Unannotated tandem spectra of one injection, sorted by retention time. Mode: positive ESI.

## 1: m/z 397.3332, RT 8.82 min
105.0675  22; 106.0786  23; 111.1146  51; 119.0865  24; 121.1009  28; 122.0996  30; 125.0977  27; 130.0875  32; 133.0968  15; 135.1204  23;
145.0915  18; 145.1054  15; 156.0736  22; 167.1439  24; 169.0863  20; 173.1186  21; 186.1006  19; 199.1367  16; 201.1655  15; 227.1922  22;
236.1839  17; 241.1776  14; 247.2397  20; 255.2047  34; 257.1874  22; 295.2338  25; 309.2350  22; 329.3051  17; 339.2866  22; 339.3073  20;
343.3245  19; 377.2439  20; 379.1867  36; 395.3289  53; 395.3682  100; 397.3277  18

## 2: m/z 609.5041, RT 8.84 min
137.1247  2; 159.1226  3; 161.1090  2; 166.0887  4; 171.1377  2; 173.0864  3; 185.1420  2; 210.1473  2; 223.1698  3; 229.1077  2;
235.1744  3; 243.1675  2; 245.1590  2; 266.2028  2; 281.2518  2; 290.2947  2; 297.2621  4; 298.2805  2; 303.0675  2; 350.2570  3;
356.1686  3; 359.3328  3; 383.2881  2; 386.2455  2; 389.1884  2; 407.3743  2; 410.3586  2; 423.1979  2; 423.3705  5; 425.3023  2;
491.3710  3; 519.8326  2; 606.4572  4; 607.4426  6; 607.4977  3; 609.5046  100

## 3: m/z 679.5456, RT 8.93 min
157.1235  2; 163.0692  2; 175.0756  2; 189.0358  1; 225.1229  2; 261.0989  3; 329.1072  2; 333.1590  1; 337.1163  2; 365.1416  10;
366.0839  1; 366.1330  3; 378.2849  1; 383.1478  2; 384.1690  2; 409.1718  2; 425.3287  2; 425.3719  2; 439.2113  4; 495.2586  3;
496.2568  1; 498.2880  1; 546.4347  1; 551.3400  2; 607.3511  1; 607.3787  1; 645.5322  1; 651.3954  1; 660.4834  1; 660.5286  2;
663.4575  5; 664.4571  3; 677.3459  2; 677.4753  5; 677.5061  4; 679.5500  100

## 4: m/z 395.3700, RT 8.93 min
107.0792  12; 109.0964  13; 124.1265  15; 133.0936  14; 137.1387  13; 138.1220  12; 145.0952  7; 147.1063  9; 163.1486  8; 191.1440  10;
211.2160  12; 227.1139  13; 243.2128  10; 268.2109  8; 285.2620  13; 287.2744  14; 301.2828  7; 337.1048  10; 379.4102  11; 393.2061  9;
393.2615  6; 393.3547  9; 395.3687  100

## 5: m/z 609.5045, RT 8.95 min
109.0565  2; 139.0403  2; 149.0448  1; 157.0965  2; 180.0110  2; 189.1294  1; 197.0715  2; 232.2108  2; 239.2424  3; 241.1585  1;
253.1503  1; 255.2232  2; 263.1612  1; 267.1538  1; 270.2069  2; 278.1619  2; 278.1881  2; 284.2681  2; 292.0780  2; 293.2098  3;
308.2816  2; 337.2337  2; 341.2696  2; 367.2611  2; 384.2544  2; 401.0583  2; 401.3462  2; 425.2644  2; 432.4030  2; 464.4183  2;
554.2316  1; 593.3954  2; 595.4742  1; 606.4785  2; 607.4794  4; 609.5095  100

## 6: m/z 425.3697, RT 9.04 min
95.0920  35; 97.1018  36; 107.0855  73; 109.0922  40; 109.1054  70; 119.0853  40; 123.1011  45; 127.1289  45; 127.1454  48; 153.1200  38;
170.1145  35; 172.1196  35; 175.1471  43; 179.1592  36; 180.9880  100; 190.1291  38; 191.1429  58; 203.1723  38; 205.0802  38; 205.1934  43;
213.1325  52; 217.1977  40; 219.2167  38; 231.1356  38; 237.0518  52; 281.2130  99; 285.2737  38; 294.0854  42; 301.2393  44; 311.2410  38;
349.1833  38; 350.1673  57; 408.3729  41; 409.3385  51; 423.2213  44; 423.3603  51

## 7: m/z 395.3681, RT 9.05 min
81.0713  62; 100.1006  50; 107.0881  51; 109.0976  62; 111.1205  70; 125.0828  58; 125.1177  62; 133.0991  64; 145.0471  55; 145.0936  100;
161.1384  76; 177.1590  54; 179.1797  54; 189.1548  56; 195.1216  69; 200.1546  60; 205.1986  52; 213.1593  60; 235.1202  60; 240.2394  87;
241.1494  56; 255.1504  69; 255.2212  96; 261.0795  69; 261.2530  64; 267.2135  71; 273.2618  64; 275.2688  95; 303.2552  75; 305.1753  58;
311.2449  64; 313.2901  57; 337.0705  81; 359.2549  54; 377.3346  54; 379.4011  94

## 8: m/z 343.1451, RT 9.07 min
105.0310  13; 109.1043  18; 163.0726  100; 164.0568  14; 164.0753  29; 175.1349  11; 323.2333  8; 325.2352  6; 341.1489  12; 341.2101  11;
341.3089  7; 341.3618  11

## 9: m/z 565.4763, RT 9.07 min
95.0798  2; 115.0422  2; 127.0792  4; 144.0559  4; 145.1100  4; 185.1409  2; 190.1615  5; 217.1951  2; 233.1763  3; 247.1119  4;
251.2419  2; 252.1991  4; 256.8623  4; 265.2050  4; 267.2729  4; 279.2241  3; 285.2238  3; 293.2029  3; 294.2614  4; 298.3678  3;
308.2908  4; 310.2885  3; 313.1675  3; 334.2285  3; 341.2066  4; 355.2936  4; 389.2362  2; 393.3800  4; 409.2535  3; 422.3931  3;
430.3407  3; 465.3031  3; 469.2936  3; 550.5180  4; 563.4301  17; 565.4758  100

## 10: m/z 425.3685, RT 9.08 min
85.1034  25; 95.0878  42; 111.1158  32; 123.1156  24; 135.1204  31; 139.1114  26; 155.0723  100; 173.1362  21; 180.9900  66; 183.1773  35;
187.1495  24; 202.8578  19; 207.1864  22; 219.1772  22; 222.1868  24; 227.2016  24; 229.2043  33; 233.1820  21; 237.0527  42; 249.2340  21;
276.2371  22; 281.1599  25; 281.1949  47; 294.1141  41; 297.2574  22; 311.1424  19; 311.2673  19; 353.2825  22; 368.3016  22; 405.3443  24;
409.3321  19; 410.4424  20; 423.1525  20; 423.2494  57; 423.3550  38; 425.3709  70

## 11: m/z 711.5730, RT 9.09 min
107.0844  3; 117.0981  3; 161.0905  3; 169.0518  2; 173.0925  2; 173.1184  2; 177.1725  2; 189.0941  3; 219.1360  4; 227.1615  4;
229.1183  3; 261.1133  2; 261.1535  2; 262.2600  2; 263.1988  2; 267.1551  3; 269.2490  2; 271.1443  2; 277.1110  2; 355.1794  2;
362.3833  2; 366.1295  7; 377.2168  2; 377.3377  2; 389.2450  3; 425.2857  2; 425.3334  2; 439.1536  2; 454.2961  2; 500.2930  2;
550.5245  2; 585.3395  3; 675.5332  2; 694.5372  2; 709.5454  9; 711.5746  100

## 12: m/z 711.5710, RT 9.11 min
117.0918  3; 153.1280  4; 155.1011  3; 169.1279  5; 210.1340  3; 221.0756  4; 227.1746  6; 245.1534  5; 261.1120  3; 261.2182  5;
262.1038  4; 267.1031  4; 278.2360  3; 303.2038  3; 312.2568  3; 321.2672  3; 357.2082  4; 365.1407  7; 366.1134  3; 367.1436  3;
395.3298  3; 397.3736  4; 407.3808  5; 413.3125  3; 421.2042  5; 470.3357  4; 477.3426  3; 487.3237  4; 563.3600  3; 567.3826  4;
691.6180  3; 697.5765  5; 709.3848  3; 709.5469  6; 709.5917  3; 711.5698  100

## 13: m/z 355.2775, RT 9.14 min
173.0696  15; 205.1901  15; 223.1095  15; 353.1618  19; 353.2621  9; 355.2818  100

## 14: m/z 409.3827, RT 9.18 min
95.0879  25; 105.0660  20; 109.1036  28; 111.1108  34; 121.1094  19; 125.0594  14; 133.1060  43; 135.1216  39; 157.0729  17; 161.1350  21;
173.1306  14; 176.1505  16; 177.1654  22; 184.0672  18; 187.1345  22; 189.1668  12; 191.1521  13; 201.1637  13; 203.1824  15; 205.2036  19;
217.1879  17; 227.1710  16; 229.1711  26; 243.2174  14; 270.2232  22; 271.2449  18; 285.2347  12; 286.2502  14; 296.2762  18; 311.2041  13;
353.3336  13; 362.2703  17; 366.3607  16; 389.2650  19; 391.3910  18; 409.3812  100

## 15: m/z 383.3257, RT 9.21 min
164.1183  12; 175.1141  25; 189.9860  9; 248.2318  13; 255.2055  11; 311.2797  7; 349.3158  15; 383.3311  100

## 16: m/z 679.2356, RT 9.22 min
137.0994  11; 167.0711  13; 168.1174  10; 183.1014  11; 191.1123  16; 196.0971  9; 207.0720  14; 227.1907  13; 235.1309  9; 239.1353  9;
251.1624  11; 255.1439  10; 255.2347  8; 262.1975  9; 273.1672  10; 337.0347  8; 337.0923  42; 337.1075  44; 338.1022  17; 365.1337  100;
365.2139  12; 366.1386  37; 367.1407  8; 381.2530  9; 401.2827  8; 440.2108  9; 509.2826  9; 546.3947  12; 569.4476  8; 635.2607  8;
659.3299  8; 661.4216  9; 663.5618  9; 676.4059  10; 676.4994  8; 677.4961  13

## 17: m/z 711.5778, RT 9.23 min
89.0528  1; 97.0642  1; 107.0879  1; 109.1017  1; 144.1105  1; 149.0635  1; 158.1385  1; 205.1623  1; 229.1134  1; 235.1229  1;
253.1582  1; 269.2046  1; 284.2762  1; 288.2351  1; 291.2664  1; 331.2099  1; 337.1113  2; 365.1371  2; 366.0717  1; 366.1143  1;
366.1411  1; 389.2532  1; 391.2263  1; 396.4015  1; 425.2830  1; 445.2800  1; 455.2494  1; 455.3374  2; 485.3010  1; 678.4994  1;
693.2631  1; 708.5089  1; 709.4904  2; 709.5354  1; 709.5707  2; 711.5739  100

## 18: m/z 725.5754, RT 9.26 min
113.0915  12; 149.1147  11; 173.1150  17; 181.1124  18; 203.1771  21; 207.1329  12; 217.1670  14; 248.2049  12; 261.1774  13; 262.2074  11;
262.2349  18; 267.2713  14; 278.2289  13; 297.2086  17; 307.2612  12; 334.2765  12; 381.2711  16; 384.3397  11; 411.3628  24; 423.3597  12;
439.1304  13; 439.2156  16; 441.3359  11; 443.3246  13; 546.5355  12; 549.3152  13; 552.3255  12; 609.4070  25; 618.4449  11; 663.4430  15;
664.3791  11; 664.4232  21; 688.4731  15; 722.5656  24; 723.4315  25; 723.5776  100

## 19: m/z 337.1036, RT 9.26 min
166.1248  93; 226.1695  66; 230.8638  97; 335.1470  100

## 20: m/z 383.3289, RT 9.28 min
97.1031  55; 159.1036  100; 183.1231  99; 186.1274  87; 198.1361  68; 247.2410  84; 338.3416  58; 381.3101  58

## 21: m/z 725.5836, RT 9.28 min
173.0730  3; 175.0814  4; 179.1413  4; 188.0722  3; 189.1418  3; 207.1010  4; 228.1922  4; 249.1378  4; 252.1254  3; 262.2597  4;
263.2205  3; 263.2750  4; 287.2671  3; 305.1810  4; 311.2383  6; 327.1420  3; 401.2403  4; 412.3673  5; 416.2781  3; 423.2756  3;
426.3278  3; 439.3088  4; 447.2875  5; 537.3422  4; 551.3333  3; 607.3666  4; 663.4226  4; 679.4584  4; 722.4149  5; 722.5314  10;
722.5800  3; 722.6154  3; 723.2960  3; 723.5177  17; 723.5779  34; 725.5864  100

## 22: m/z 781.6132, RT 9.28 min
117.0908  17; 125.0960  4; 151.1023  4; 173.1492  8; 174.1013  5; 184.0974  3; 201.1114  4; 217.1853  5; 227.1681  6; 227.1851  8;
227.2073  9; 273.1665  4; 295.2241  4; 295.2552  5; 307.2557  4; 309.2382  5; 337.0975  7; 353.1414  4; 355.2886  4; 365.1083  5;
367.2748  3; 368.1748  5; 373.2303  5; 409.2054  4; 427.2971  5; 430.9317  4; 484.3718  4; 492.2795  5; 540.3535  4; 638.4001  5;
653.4094  4; 693.9669  4; 778.2130  4; 778.6368  9; 779.4722  5; 781.6141  100

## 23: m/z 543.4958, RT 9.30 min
97.1048  3; 141.0797  5; 151.0846  9; 151.1001  6; 174.9982  4; 193.1283  3; 213.1756  5; 227.1532  3; 240.1056  4; 250.2512  3;
255.1401  3; 255.1701  3; 255.2325  67; 256.1900  4; 256.2360  4; 263.2332  4; 267.2156  4; 269.1833  4; 269.2168  4; 269.2470  20;
275.2739  3; 281.2381  3; 283.1929  6; 283.2605  100; 284.2328  11; 284.2666  27; 285.2383  5; 297.2741  7; 305.2524  5; 361.2462  4;
361.2891  3; 362.2867  4; 387.2146  4; 483.3214  3; 505.4797  3; 540.5460  4

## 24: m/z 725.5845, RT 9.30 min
145.0929  3; 151.1096  3; 157.1200  3; 187.0551  3; 209.1410  3; 214.1908  3; 217.1873  3; 225.1838  5; 229.1898  3; 230.1548  4;
247.1278  3; 251.1267  3; 261.1375  3; 268.2014  4; 307.2662  5; 311.2394  3; 325.1543  4; 342.2860  3; 383.3790  3; 385.1994  3;
395.3636  4; 397.3149  4; 411.3503  4; 413.2596  3; 429.8342  3; 445.2327  3; 521.4217  3; 536.4650  3; 563.3462  3; 590.4833  6;
635.4339  3; 642.5746  3; 722.5746  4; 723.1887  4; 723.5645  29; 725.5898  100

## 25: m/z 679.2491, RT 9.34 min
110.1058  5; 113.1235  4; 163.0696  4; 167.0879  4; 187.1006  5; 195.0391  6; 235.1319  5; 251.1724  5; 265.1366  5; 267.1252  5;
278.9433  5; 281.2291  4; 283.2626  6; 284.2607  6; 333.3003  5; 337.1010  56; 338.1093  14; 339.1243  5; 354.3157  5; 363.2668  5;
363.8639  7; 365.0331  9; 365.1359  100; 365.2798  4; 366.1320  21; 371.3497  4; 380.2732  6; 399.2302  5; 413.3189  6; 505.2794  5;
661.5742  6; 675.4590  6; 676.5096  5; 677.3759  5; 677.4565  6; 677.5242  19

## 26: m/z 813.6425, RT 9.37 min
101.0953  3; 106.0702  3; 138.0989  3; 157.1189  3; 159.1120  3; 166.0719  3; 249.1347  3; 261.1132  2; 262.2127  3; 291.1591  4;
291.1938  2; 311.2989  4; 313.1400  4; 337.0923  4; 365.1362  5; 394.2327  3; 397.3846  3; 409.3266  3; 456.8943  4; 487.5685  3;
509.3741  3; 513.3311  4; 516.1818  3; 531.4058  4; 578.5088  3; 584.4006  3; 612.5527  3; 621.3924  4; 627.4248  3; 652.5757  3;
810.6083  8; 810.6772  3; 811.5439  7; 811.6190  11; 811.7141  3; 813.6449  100

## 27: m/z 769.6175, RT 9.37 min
99.0715  4; 109.1025  4; 116.0768  5; 171.1273  4; 175.1291  9; 184.0710  13; 186.1272  5; 195.0004  8; 211.0902  4; 233.1046  4;
249.1431  4; 270.1642  4; 287.1919  5; 303.8326  5; 309.2824  5; 329.1919  3; 337.0911  8; 337.1267  5; 397.2664  4; 425.2042  5;
469.3015  3; 511.2931  3; 515.3100  4; 515.3586  3; 581.4291  4; 597.4747  3; 610.5718  4; 625.4004  4; 638.4922  4; 703.4380  3;
755.4197  3; 766.6226  7; 767.3553  4; 767.5258  11; 767.6004  30; 769.6107  100

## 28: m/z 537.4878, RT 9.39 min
93.0731  13; 109.0777  17; 113.0024  15; 123.0938  9; 165.1269  13; 165.1478  10; 175.1180  13; 189.1583  18; 229.0660  12; 236.1696  10;
245.2254  12; 246.1930  12; 248.2070  10; 250.2312  14; 262.2585  18; 263.2241  12; 264.2626  14; 269.8634  19; 281.1758  14; 281.2310  10;
282.2769  12; 299.2951  18; 309.2307  13; 330.8189  11; 364.7999  14; 366.1297  12; 395.3318  15; 406.1932  10; 415.8138  17; 423.2440  11;
474.4290  10; 477.4211  15; 489.8209  10; 499.2512  17; 504.4874  10; 537.4958  100

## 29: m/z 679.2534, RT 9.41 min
111.1186  5; 113.0676  6; 126.0834  4; 151.1252  4; 175.0668  6; 207.1235  5; 239.1381  4; 243.1396  5; 271.2019  5; 283.2588  8;
284.2699  5; 305.2039  7; 307.2255  8; 313.2983  4; 335.1688  4; 337.0911  21; 337.1045  19; 338.1014  5; 339.0272  4; 339.1046  7;
355.1723  4; 357.1989  4; 365.1341  100; 366.0818  5; 366.1294  13; 367.1554  5; 393.3492  6; 397.2866  4; 406.3108  5; 426.3387  4;
512.2982  5; 661.5549  4; 676.5215  7; 676.5657  7; 677.4573  9; 677.5323  10

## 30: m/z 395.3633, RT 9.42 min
85.0816  36; 123.1180  62; 134.0941  38; 145.0940  48; 147.1076  35; 149.1153  34; 156.8132  14; 159.0761  38; 159.1044  85; 160.1190  14;
171.1176  32; 185.1125  40; 200.0259  13; 201.1329  24; 227.1839  50; 261.2474  52; 265.2212  40; 327.2655  21; 337.0975  100; 338.1157  27;
375.2562  35

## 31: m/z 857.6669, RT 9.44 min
149.1227  4; 159.1290  5; 161.0631  4; 173.0965  5; 175.1266  6; 243.1236  4; 257.1472  6; 267.2033  5; 283.2313  4; 283.2574  5;
338.2186  3; 348.1554  4; 375.1472  5; 395.3405  4; 397.2774  4; 411.3576  5; 412.3694  3; 413.2502  3; 497.3033  4; 504.3032  4;
523.2871  6; 549.3734  4; 572.5330  6; 662.6088  4; 680.5418  8; 680.6096  5; 737.4531  4; 762.5555  5; 792.5881  10; 853.7162  5;
854.5618  4; 854.6696  5; 855.4207  3; 855.6194  11; 855.7012  5; 857.6663  100

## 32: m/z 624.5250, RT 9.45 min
117.0913  3; 171.0983  3; 183.0994  3; 205.0752  2; 206.0778  4; 209.1106  3; 209.1284  5; 213.1649  4; 221.1073  2; 259.1914  3;
277.2126  4; 281.2391  3; 296.2200  5; 302.7170  4; 315.1704  4; 356.2847  3; 371.2407  3; 381.2932  2; 411.3175  4; 411.3708  5;
413.3823  3; 414.8851  2; 435.9771  3; 441.2682  2; 447.2849  4; 454.3339  3; 506.3250  3; 568.4731  2; 578.6159  3; 604.9232  3;
621.3460  3; 621.4567  6; 621.5026  7; 622.0047  7; 622.4866  3; 624.5187  100

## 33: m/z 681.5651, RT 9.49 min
111.0807  4; 114.0905  3; 125.0650  5; 161.1441  5; 233.1818  3; 261.0925  8; 262.1113  4; 267.2054  5; 285.1909  4; 300.2932  3;
301.2017  6; 307.2778  4; 308.2469  5; 326.3019  3; 336.9662  3; 337.0179  4; 337.1046  18; 337.1659  4; 337.2679  3; 338.0919  5;
358.2675  3; 365.1341  100; 366.1226  15; 366.1398  17; 367.1411  3; 506.4728  4; 594.0154  3; 646.5668  3; 660.6271  3; 662.3515  4;
677.5503  3; 678.3924  4; 678.5567  5; 679.5070  15; 679.5519  28; 681.5585  100

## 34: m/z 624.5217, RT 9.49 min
95.0889  3; 109.0544  4; 123.1276  3; 126.1034  4; 153.1295  5; 193.1443  2; 201.1526  3; 229.1434  3; 281.2331  6; 309.3401  2;
329.3042  4; 343.2238  3; 352.2846  3; 355.2803  3; 365.2795  3; 384.2299  3; 393.9723  3; 396.3683  3; 407.2976  3; 411.3471  2;
412.3542  3; 416.1685  3; 423.3337  4; 423.3759  3; 449.3423  3; 453.5436  2; 457.9378  3; 556.4551  3; 580.4261  3; 609.4300  3;
621.4979  2; 622.0243  10; 622.4222  3; 622.4720  6; 622.9938  4; 624.5216  100

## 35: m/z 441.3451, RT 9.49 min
125.0949  10; 167.1465  8; 188.9387  12; 250.0914  5; 284.2592  9; 439.3442  9; 439.3833  3; 441.3504  100

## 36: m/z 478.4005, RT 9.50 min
82.9890  98; 101.0061  8; 132.1053  7; 166.8319  2; 170.2074  7; 251.1217  9; 251.1791  100; 252.1429  6; 254.2789  8; 277.1347  6;
419.3585  58; 420.2692  5; 420.3694  42; 458.4461  10; 459.2727  4; 475.4218  4; 475.4651  4

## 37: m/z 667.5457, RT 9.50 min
146.8990  1; 158.0965  2; 163.0990  1; 165.0721  3; 197.1342  1; 198.1159  2; 203.1629  1; 219.2218  2; 220.8606  2; 223.1444  2;
227.1996  6; 257.2382  2; 259.1785  2; 260.2371  2; 267.1574  2; 275.2627  2; 282.2939  1; 283.1981  2; 283.2674  2; 287.1792  2;
296.8429  2; 311.1709  2; 361.2805  1; 368.1527  3; 412.3084  2; 425.3124  1; 429.3468  2; 447.3498  1; 507.3323  1; 552.4579  1;
620.2092  2; 658.2496  1; 664.5676  3; 665.4718  2; 665.5327  3; 667.5453  100

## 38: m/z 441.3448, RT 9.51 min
194.1103  20; 219.1760  20; 238.9291  9; 343.3856  5; 379.3003  19; 441.3389  100

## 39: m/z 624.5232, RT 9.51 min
250.1575  5; 251.1904  3; 254.9282  6; 259.2424  4; 266.7574  3; 269.2463  4; 281.2026  6; 281.2433  4; 287.2440  4; 295.2760  6;
300.2913  7; 309.2646  3; 320.2981  3; 325.1925  4; 341.2072  8; 346.2489  3; 349.1956  5; 380.2673  4; 381.2814  4; 389.2561  3;
402.2610  5; 421.3663  4; 423.3601  3; 484.2399  3; 516.3389  3; 569.5256  4; 588.2814  3; 588.5211  3; 606.5387  6; 606.6321  3;
617.6680  3; 621.2528  5; 621.4621  5; 622.0164  6; 622.5479  9; 624.5211  100

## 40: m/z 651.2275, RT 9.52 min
86.0607  5; 99.0781  4; 109.1016  6; 194.1401  5; 245.1439  4; 261.0930  5; 297.2564  3; 306.2099  3; 309.1676  6; 336.9933  3;
337.1037  100; 337.2356  3; 338.0154  8; 338.0631  14; 338.1118  22; 338.1980  4; 339.1166  3; 339.8471  3; 340.1059  5; 369.2182  6;
389.2444  5; 393.0214  4; 414.0844  7; 424.3856  3; 442.3303  5; 466.3306  2; 468.3940  3; 579.5509  3; 592.4987  5; 597.4924  3;
611.3745  4; 631.4352  3; 648.4550  3; 649.3932  5; 649.4725  5; 649.5301  15

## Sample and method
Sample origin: Homo sapiens
MS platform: maXis
Study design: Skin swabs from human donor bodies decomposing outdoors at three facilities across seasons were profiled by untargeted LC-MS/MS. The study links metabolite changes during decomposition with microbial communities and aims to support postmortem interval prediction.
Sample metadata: material: skin swab; treatment: decomposition of donor body outdoors; method: reverse phase C18, positive ESI, maXis II; clinical group: deceased; extract: 80% methanol
Dataset: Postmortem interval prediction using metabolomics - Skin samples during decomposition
